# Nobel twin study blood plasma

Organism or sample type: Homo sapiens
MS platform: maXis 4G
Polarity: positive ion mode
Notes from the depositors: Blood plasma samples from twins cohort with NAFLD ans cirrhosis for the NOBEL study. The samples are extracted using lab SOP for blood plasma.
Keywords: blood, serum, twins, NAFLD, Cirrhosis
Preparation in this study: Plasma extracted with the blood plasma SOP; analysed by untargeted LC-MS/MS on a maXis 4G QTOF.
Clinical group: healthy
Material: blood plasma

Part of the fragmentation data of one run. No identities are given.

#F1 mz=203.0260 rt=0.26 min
high: 203.027 | mid: 85.017 | low: 82.935,134.985,144.082,145.031

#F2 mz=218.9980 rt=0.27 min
high: 82.933,90.965,161.000,162.028,203.021 | mid: 80.935,85.017,104.095,111.987,115.021,127.021,144.082,150.002,150.921,159.029,160.018,164.008,177.037

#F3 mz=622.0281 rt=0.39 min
high: 622.029 | mid: 149.018,540.007 | low: 150.977,203.052,227.925,228.905,243.941,247.930,252.930,269.941,289.944,329.958,333.008,351.960,393.969,413.985,415.968

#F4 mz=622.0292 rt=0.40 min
high: 622.030 | mid: 149.018,203.051,455.988 | low: 210.053,227.926,228.912,245.940,248.918,254.923,267.937,269.935,289.941,329.955,331.950,352.948,540.010,558.022

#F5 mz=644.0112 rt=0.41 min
high: 644.008 | mid: 80.946,135.004,149.019,164.921,174.009,203.051,290.945 | low: 150.998,177.060,222.876,252.853,264.058,317.998,337.926,346.043,350.911,374.726

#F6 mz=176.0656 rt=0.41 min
high: 176.067 | mid: 80.947,83.020,84.936,84.959,100.993,106.047,112.076,113.070,114.937,116.068,116.999,131.005,133.928,147.001,155.189,159.079,165.011

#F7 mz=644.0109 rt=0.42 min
high: 644.013 | mid: 149.019,203.051,226.044 | low: 83.021,135.002,164.920,176.069,180.896,204.053,228.031,234.984,269.061,280.847,292.941,348.030,389.910,514.769

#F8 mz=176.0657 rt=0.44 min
high: 176.067 | mid: 83.021,84.030,113.071,116.069,129.021,130.095,141.072,159.079 | low: 82.026,108.911,114.941,157.087,165.006

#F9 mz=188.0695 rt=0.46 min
high: 83.021,127.034,188.072 | mid: 84.958,86.095,90.904,100.985,102.969,119.068,122.901,128.044,132.136,141.956,143.006,144.077,146.059,149.018,161.013

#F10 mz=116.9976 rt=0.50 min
high: 116.998 | mid: 103.003

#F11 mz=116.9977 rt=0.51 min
high: 116.998 | mid: 103.004

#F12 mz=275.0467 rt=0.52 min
high: 149.018 | mid: 82.944,84.044,86.095,107.058,128.950,147.075,148.967,148.995,150.953,170.042,171.061,181.074,182.078,191.001,205.053,229.984,256.926

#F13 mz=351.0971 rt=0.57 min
high: 143.003,221.032,265.056 | mid: 98.978,116.984,142.945,149.021,179.025,197.038,203.027,205.034,205.988,212.016,219.046,223.042,226.045,248.996,283.070

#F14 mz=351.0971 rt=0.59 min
high: 221.032,265.060 | mid: 80.948,100.992,143.004,158.996,161.010,179.024,180.025,203.025,205.041,219.056,223.051,239.039,247.046,261.027,266.064,283.067

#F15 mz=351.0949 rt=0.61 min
high: 221.034,265.059 | mid: 100.988,113.038,143.000,158.997,161.009,167.073,179.021,187.052,205.038,205.086,224.050,226.043,239.006,247.051,265.088,283.064

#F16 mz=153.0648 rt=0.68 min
high: 95.016,153.066 | mid: 81.010,118.947 | low: 89.047,107.016,114.945

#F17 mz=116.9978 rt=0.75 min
high: 91.053,94.000,103.055,117.000 | mid: 88.934

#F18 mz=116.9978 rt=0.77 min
high: 79.019,81.962,103.051,117.000

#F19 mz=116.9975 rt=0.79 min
high: 103.006,105.010,117.000 | mid: 75.991,84.992,85.994,87.028,93.020,94.010,112.009

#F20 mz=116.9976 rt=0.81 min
high: 84.997,88.077,103.005,108.091,116.998

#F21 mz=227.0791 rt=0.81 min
high: 120.079,166.086 | mid: 103.074,114.090,116.930,131.050,137.942,141.976,161.971,163.026,166.026,166.062,167.088,171.012,184.033,189.997,200.044,209.001

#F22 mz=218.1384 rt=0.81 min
high: 85.027 | mid: 82.957,102.970,112.930,115.038,120.980,123.093,129.059,132.105,132.959,136.930,158.057,158.954,173.008,174.074,177.020,209.033,210.981

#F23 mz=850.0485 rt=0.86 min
high: 808.007 | mid: 203.055,249.056,809.006 | low: 175.050,175.984,227.925,247.936,288.865,333.984,347.987,389.008,413.033,538.897,583.091,662.860,807.922,810.010

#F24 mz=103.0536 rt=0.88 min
high: 84.959,103.056 | low: 77.035,81.033

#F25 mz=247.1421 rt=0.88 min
high: 146.057,188.070 | mid: 106.945,144.078,146.967,146.996,149.057,158.976,177.012,179.017,184.091,189.076,200.974,201.015,204.977,205.018,206.979,217.996

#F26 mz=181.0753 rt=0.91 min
high: 113.964,141.959,159.969,181.073 | mid: 84.961,88.934,97.969,99.949,100.940,118.943,119.048,122.047,124.047,131.973,136.037,139.961,142.063,157.980

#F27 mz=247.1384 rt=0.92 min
high: 188.072,204.976 | mid: 120.083,120.960,130.051,131.000,134.973,146.060,156.973,159.971,162.007,163.022,164.945,167.088,170.060,181.024,185.985,189.068

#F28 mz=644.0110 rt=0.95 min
high: 644.009 | mid: 82.074,200.863,213.047,331.211,396.947,501.164,522.923,541.093,555.605,564.941 | low: 374.737,380.967,414.811,470.957,582.064

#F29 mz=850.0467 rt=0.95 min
high: 808.003 | mid: 209.077,210.053,225.148,227.926,248.916,276.970,299.935,324.924,431.936,466.843,470.761,509.825,547.786,679.907,690.805,808.978,850.055

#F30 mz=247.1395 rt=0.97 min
high: 146.061,188.069 | mid: 101.002,111.047,120.084,132.098,144.084,148.058,156.952,163.943,169.084,171.089,191.037,202.028,207.029,222.948,222.995,247.139

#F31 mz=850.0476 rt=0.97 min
high: 807.999 | mid: 143.997,210.049,215.973,258.992,268.098,291.912,297.927,317.939,554.903,595.452,598.063,607.093,628.920,650.100,652.434,694.003,695.988

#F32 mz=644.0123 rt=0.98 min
high: 644.012 | mid: 175.979,190.016,203.049,307.044,338.068,338.371,373.889,380.948,381.776,424.878,468.883,507.419,507.959,510.916,525.263,558.995,600.122

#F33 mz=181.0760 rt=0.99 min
high: 141.960,159.969,181.073 | mid: 91.060,94.951,97.970,100.943,111.969,116.923,124.050,131.973,136.078,138.984,139.964,145.022,163.032 | low: 84.956,142.062

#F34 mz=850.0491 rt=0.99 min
high: 807.998,809.016,850.039 | mid: 143.061,216.948,227.079,236.967,249.074,297.935,319.929,431.945,503.944,644.023,669.111,675.972,687.312,786.041,811.016

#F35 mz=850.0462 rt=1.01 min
high: 807.994,809.011,850.049 | mid: 148.990,219.081,225.017,228.092,276.969,311.007,340.927,362.015,431.942,509.004,543.957,612.500,623.433,693.898,808.968

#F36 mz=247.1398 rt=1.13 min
high: 188.071 | mid: 97.967,118.067,130.050,144.084,146.059,166.083,170.058,176.979,181.040,181.963,186.047,201.014,204.963,221.045,247.138 | low: 203.027,231.120

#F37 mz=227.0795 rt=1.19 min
high: 120.082,166.086 | mid: 108.955,121.086,159.968 | low: 117.982,126.955,132.964,135.126,138.910,141.957,144.963,149.983,163.963,164.988,167.039,204.919,204.966

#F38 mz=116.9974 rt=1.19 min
high: 94.003,98.954,98.982,103.013,116.996

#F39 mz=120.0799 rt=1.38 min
high: 120.082 | mid: 118.060 | low: 75.952,90.948,110.062

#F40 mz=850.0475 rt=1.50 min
high: 808.004,850.059 | mid: 265.209,276.040,299.931,333.984,369.953,442.906,461.059,463.516,575.456,582.041,650.914,676.001,700.941,806.560,809.000,816.403

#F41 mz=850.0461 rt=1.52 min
high: 807.993 | mid: 83.083,130.064,175.982,227.922,248.920,249.060,330.944,380.817,411.931,537.047,543.960,562.960,592.879,651.981,791.024,807.896,809.000

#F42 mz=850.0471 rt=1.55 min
high: 807.991 | mid: 175.985,199.988,249.059,289.948,359.941,369.945,434.923,439.015,501.067,503.993,543.951,601.456,675.946,676.989,768.652,808.909,809.017

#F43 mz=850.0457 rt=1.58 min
high: 808.004,850.038 | mid: 149.946,155.000,175.982,208.904,246.925,249.056,319.932,387.054,405.027,423.958,529.090,530.937,579.379,673.011,735.046,808.971

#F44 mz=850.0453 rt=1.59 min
high: 808.003 | mid: 146.058,149.975,167.078,204.988,210.048,221.072,230.076,416.987,491.421,495.517,563.972,568.396,607.023,647.095 | low: 432.945,609.882,632.482

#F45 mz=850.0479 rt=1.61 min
high: 808.002 | mid: 175.037,227.083,228.911,245.938,248.913,303.203,320.962,391.938,516.986,555.189,591.937,606.164,655.725,655.957,659.155,695.491,809.008

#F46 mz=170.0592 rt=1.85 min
high: 170.061 | mid: 78.996,142.064,146.035 | low: 83.088,84.958,86.018,102.968,116.059,123.117,133.102,137.033,146.995,150.975,151.070,151.095

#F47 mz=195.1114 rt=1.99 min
high: 195.110 | mid: 135.043,135.081,138.068 | low: 92.053,98.984,107.086,115.998,123.959,125.961,126.095,131.000,136.071,136.088,136.932,141.144,150.094,187.070

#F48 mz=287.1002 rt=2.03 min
high: 287.101 | mid: 97.102,113.965,114.064,155.975,158.013,176.035,181.070,210.054,215.010,216.015,217.045,226.120,229.209,263.030,263.055,269.083,285.139

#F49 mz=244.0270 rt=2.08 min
high: 85.028,146.059,188.073,193.137 | mid: 113.964,118.066,125.011,144.079,145.062,151.024,159.965,163.935,173.127,182.016,187.095,202.108,216.927,222.991

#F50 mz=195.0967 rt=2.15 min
high: 95.018,106.038,113.937,128.103,135.045,138.066,153.043,154.071,177.023,181.005,184.959 | mid: 84.957,107.050,134.009,159.990,163.044,171.035,173.973

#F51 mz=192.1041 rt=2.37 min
high: 138.067,175.079 | mid: 91.053,97.065,115.074,124.004,170.046,174.960,177.073,179.055,192.105 | low: 89.040,99.006,131.974,132.104,144.960,165.086,190.106

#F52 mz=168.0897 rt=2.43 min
high: 84.960 | mid: 88.951,94.031,110.069,111.043,112.050,113.049,125.091,128.950,141.053,144.003,144.034,145.036,149.119,158.926,162.008,165.049,168.092

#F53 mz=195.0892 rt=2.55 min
high: 195.089 | mid: 138.067 | low: 79.056,106.096,115.008,134.077,139.056,151.095,181.064,185.968,190.987

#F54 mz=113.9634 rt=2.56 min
high: 113.964 | mid: 90.948

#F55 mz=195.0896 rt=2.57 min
high: 195.087 | mid: 111.079,135.054,138.066,168.098,170.975,172.988 | low: 110.069,137.058,150.114,153.115

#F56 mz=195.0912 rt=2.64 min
high: 195.090 | mid: 79.055,84.961,89.060,107.050,129.975,134.950,135.043,138.064,149.010,151.074,151.143,158.975,161.104,162.969,164.189,170.977,193.040

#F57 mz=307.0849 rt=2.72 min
high: 307.087 | mid: 120.042,124.086,159.077,184.001,185.999,186.035,204.042 | low: 84.080,87.100,123.076,160.090,213.113,264.001,266.103,274.093,292.134,297.068

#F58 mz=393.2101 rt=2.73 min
high: 393.214 | mid: 97.066,118.086,127.081,149.024,155.074,167.037,185.103,201.095,217.086,220.054,225.106,246.997,274.761,344.942,347.184,368.209,372.041

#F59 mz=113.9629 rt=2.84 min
high: 90.948,113.963

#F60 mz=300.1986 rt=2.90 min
high: 193.140,300.201 | mid: 102.092,123.115,145.051,202.108,206.146,216.122 | low: 84.082,95.085,124.118,128.087,159.062,229.078
